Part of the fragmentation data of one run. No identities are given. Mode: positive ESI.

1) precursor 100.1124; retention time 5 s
strong (>30%): 55.0551 83.0835 100.1090

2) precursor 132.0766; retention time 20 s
strong (>30%): 86.0937 90.0528
medium (5-30%): 87.0518 114.0615
weak (<5%): 58.0644 86.0573

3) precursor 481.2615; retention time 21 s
strong (>30%): 136.9401 218.9425 300.9456 316.9198 481.2578
medium (5-30%): 202.9705 234.9165 284.9703 316.9811 382.9463 398.9211

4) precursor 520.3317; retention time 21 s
strong (>30%): 192.0398 356.0436 503.3031 520.3287
medium (5-30%): 89.0606 114.8941 133.0828 176.0092 176.0616 191.9794 191.9933 242.0798 270.8311 274.0397 274.0565 340.0599 355.9956
weak (<5%): 112.8987 340.0085 461.1704

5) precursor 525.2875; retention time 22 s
strong (>30%): 525.2806
medium (5-30%): 112.8956 114.8940 262.9250 278.8983 284.9718 360.9057 360.9590 361.1012 442.9030
weak (<5%): 98.9199 136.9379 150.9775 166.9483 202.9670 218.9494 260.9234 263.0386 270.8309 278.9567 285.0700 286.9653 292.8589 292.8809 294.8730 300.9437 301.0370 302.9434 344.9753 344.9978 361.0063 426.7709 427.1929 443.0375 453.9652 464.9745

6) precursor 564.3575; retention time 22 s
strong (>30%): 218.9443 300.9458 481.9244 564.3517
medium (5-30%): 112.8975 114.8931 136.9396 137.9426 202.9704 219.9425 234.9160 268.8304 284.9642 284.9792 285.9750 292.8796 294.8753 301.9487 316.9226 317.9234 382.9463 383.9551 400.0772 465.9508 466.7827 504.0684 547.3245 547.3567
weak (<5%): 133.0867 186.9969 235.9245 276.9026 349.9371 399.9314 399.9473 433.0016

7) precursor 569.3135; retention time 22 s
strong (>30%): 112.8952 166.9514 276.8999 292.8737 306.9117 307.0111 322.8884 471.0219 487.0003 509.0771
medium (5-30%): 114.8924 136.9409 138.9384 150.9763 202.9697 291.0376 294.8699 314.9778 323.0150 330.9584 346.9271 388.9990 389.1797 404.8903 405.0209 405.0392 428.9362 448.9706 470.9070 471.1739 486.7034 486.8901 508.9333 509.0352 509.1682 511.2758

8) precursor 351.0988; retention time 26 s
strong (>30%): 269.0013 351.1008
medium (5-30%): 104.9935 112.8970 186.9951 268.8318 269.0799
weak (<5%): 160.8970 188.9397 252.9195 253.1198 274.9890 288.8706 288.8875 291.0144 291.0391

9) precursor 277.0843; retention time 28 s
strong (>30%): 277.0867
medium (5-30%): 98.9764 157.0158 217.0685
weak (<5%): 112.8991 135.0832 139.0020 156.9366 157.0493 158.9991 159.0319 172.9581 199.0274 203.0920 216.9853 216.9972 217.0432

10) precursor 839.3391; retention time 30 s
strong (>30%): 425.1367 453.1672
medium (5-30%): 839.3378

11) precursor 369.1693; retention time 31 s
strong (>30%): 105.0719 309.1279 369.1667
medium (5-30%): 185.0975 235.0253 264.9969 279.0131 286.9685 308.9488 322.9937 325.0126 334.1609 334.2253 351.1893 352.1757 352.2275 352.2521
weak (<5%): 67.0548 112.8979 144.9246 147.0443 147.0691 157.0943 220.9993 239.1393 352.1488

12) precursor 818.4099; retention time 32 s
strong (>30%): 415.2129 432.2399
medium (5-30%): 119.0868 281.1393 387.1821 404.2086 818.4122

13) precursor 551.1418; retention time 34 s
strong (>30%): 453.1675
medium (5-30%): 551.1396

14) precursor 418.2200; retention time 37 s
strong (>30%): 119.0873 120.0899 418.2217
medium (5-30%): 121.0943
weak (<5%): 88.1143 105.0718 108.0885 122.0951 135.0802 136.0851 137.0872 283.1515 331.1565 401.1945 401.2198

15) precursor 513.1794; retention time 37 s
strong (>30%): 513.1790
medium (5-30%): 99.0932 453.1596
weak (<5%): 124.9910 185.0134 215.0379 233.0519 259.0665 277.0773 319.0914 379.1082 415.2081 437.1865 453.1974 455.1642 455.1870

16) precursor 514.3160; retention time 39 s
strong (>30%): 100.1136 514.3159
medium (5-30%): 119.0866 415.2128
weak (<5%): 83.0874 135.0805 281.1390

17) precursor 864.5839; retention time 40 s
strong (>30%): 415.2134 416.2176 432.2357 449.2343 453.1713
medium (5-30%): 119.0851 119.0915 135.0820 281.1340 297.1397 298.1314 299.1440 413.2096 417.2119 417.2384 431.2070 431.2364 433.2019 433.2455 434.2501 437.2113 438.1820 449.2578 450.1828 450.2383 450.2653 450.3072 454.1684 679.3981
weak (<5%): 414.2169 434.2297 448.2266

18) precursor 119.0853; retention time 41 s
strong (>30%): 91.0560 119.0876
medium (5-30%): 59.0539 65.0432 77.0410 78.0481 103.0567 104.0639 115.0554 117.0725
weak (<5%): 51.0265 79.0574 102.0946

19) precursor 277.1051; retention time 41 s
strong (>30%): 98.9767 157.0172 277.1026
medium (5-30%): 119.0863 133.0661 156.9404 193.0659 203.0996 216.9480 217.0441 217.0718 217.1668 221.1188

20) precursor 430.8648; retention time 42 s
strong (>30%): 119.0874 133.0667 279.1190 297.1339 414.1940 415.2098
medium (5-30%): 98.9834 111.0440 135.0867 264.1358 280.1325 281.1357 377.3016 395.1862 395.2881 395.3075 413.2032 413.3113

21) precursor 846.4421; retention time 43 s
strong (>30%): 415.2115 432.2383
medium (5-30%): 119.0869 281.1394 846.4404

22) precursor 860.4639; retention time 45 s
strong (>30%): 429.2282 446.2550
medium (5-30%): 119.0869 415.2128 432.2362 474.2731 860.4531
weak (<5%): 133.1029

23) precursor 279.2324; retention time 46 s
strong (>30%): 98.9772 159.0339
medium (5-30%): 149.0242 158.9963 201.0481 219.0564 219.0916 279.2313

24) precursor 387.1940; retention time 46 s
strong (>30%): 175.0170 331.1313 370.1861 387.1951
medium (5-30%): 231.0788 275.0681 313.1188 314.1232

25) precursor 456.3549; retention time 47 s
strong (>30%): 88.1139
medium (5-30%): 59.0635 385.3096 403.3253 421.3348 439.3344 456.3521
weak (<5%): 375.3258

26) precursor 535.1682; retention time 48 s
strong (>30%): 453.1649 535.1663
medium (5-30%): 437.1928 475.1503

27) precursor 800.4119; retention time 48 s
strong (>30%): 369.1830 415.2121 800.4138
medium (5-30%): 119.0867 281.1378 313.1205 386.2096 432.2372

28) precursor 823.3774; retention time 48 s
strong (>30%): 409.1698 437.1922 823.3739
medium (5-30%): 438.1943 453.1692 455.1671
weak (<5%): 454.1729

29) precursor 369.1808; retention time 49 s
strong (>30%): 313.1218 369.1848
medium (5-30%): 83.0519 175.0146 227.0502 257.0583
weak (<5%): 133.0673 173.0939

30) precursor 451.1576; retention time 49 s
strong (>30%): 391.1691 451.1597
medium (5-30%): 175.0178 331.1364 369.1967 377.0890 387.1870 395.1004 395.1122 433.1610 434.1835
weak (<5%): 107.0858 119.0890 120.0919 135.0764 147.0237 165.0327 210.9504 275.0774 321.0372 387.2085 395.0828 434.1531

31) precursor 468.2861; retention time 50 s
strong (>30%): 100.1139 184.0741 283.1763 451.1609 451.3629
medium (5-30%): 83.0877 89.0595 124.9991 133.0871 177.1120 239.1517 285.2430 331.1349 369.1913 387.3236 395.0992 405.3306 415.3147 432.3393 433.1612 433.2875 433.3363 450.2979 466.7011
weak (<5%): 151.1094 395.1220

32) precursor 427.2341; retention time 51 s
strong (>30%): 427.2355
medium (5-30%): 59.0639 410.3168
weak (<5%): 89.0581 119.0862 133.0674 262.9844 283.1734 391.3210 409.3185

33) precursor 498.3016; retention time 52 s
strong (>30%): 100.1145 102.1300 438.1981
medium (5-30%): 60.0822 83.0903 101.1140 119.0871 133.0897 175.0600 283.1776 364.1278 372.9688 399.2336 427.3187 437.1866 445.3199 463.3364 481.1596 481.1888 481.3826
weak (<5%): 55.0579 195.0398 249.1743 399.2249 425.1381

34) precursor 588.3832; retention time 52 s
strong (>30%): 588.3842
medium (5-30%): 88.1133 173.0794 424.1693 438.1944 442.1728 454.2716 472.1360 528.1477 528.2010
weak (<5%): 115.0831 119.0888 132.1121 132.1193 132.1399 281.2428 405.2226 437.1821 468.1261 472.1519 501.3004 527.1917 528.1059 528.1832 547.1848 570.1960 570.2164

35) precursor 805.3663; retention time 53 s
strong (>30%): 437.1936 805.3720
medium (5-30%): 391.1768 407.1821

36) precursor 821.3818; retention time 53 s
strong (>30%): 407.1827 437.1948 821.3852
medium (5-30%): 453.1683

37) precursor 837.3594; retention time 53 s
strong (>30%): 423.1578 453.1688
medium (5-30%): 421.1985 422.2162 423.2099 437.1957 438.1944 439.1989
weak (<5%): 421.2215

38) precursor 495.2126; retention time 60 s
strong (>30%): 495.2154
medium (5-30%): 184.0745 185.0786 435.1582
weak (<5%): 104.1083 125.0026 435.1965 437.1987 477.3130 477.4035

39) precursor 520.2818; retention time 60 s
strong (>30%): 503.2323 520.2782
medium (5-30%): 88.1138 184.0744 217.0999 447.1661 502.3945
weak (<5%): 502.3132

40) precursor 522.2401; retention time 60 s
strong (>30%): 393.0878 449.1521 505.2209
medium (5-30%): 88.1144 105.0708 265.1063 337.0260 385.1656
weak (<5%): 466.1804

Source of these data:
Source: Rattus norvegicus
This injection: method: RP LC-QTOF; material: plasma
Data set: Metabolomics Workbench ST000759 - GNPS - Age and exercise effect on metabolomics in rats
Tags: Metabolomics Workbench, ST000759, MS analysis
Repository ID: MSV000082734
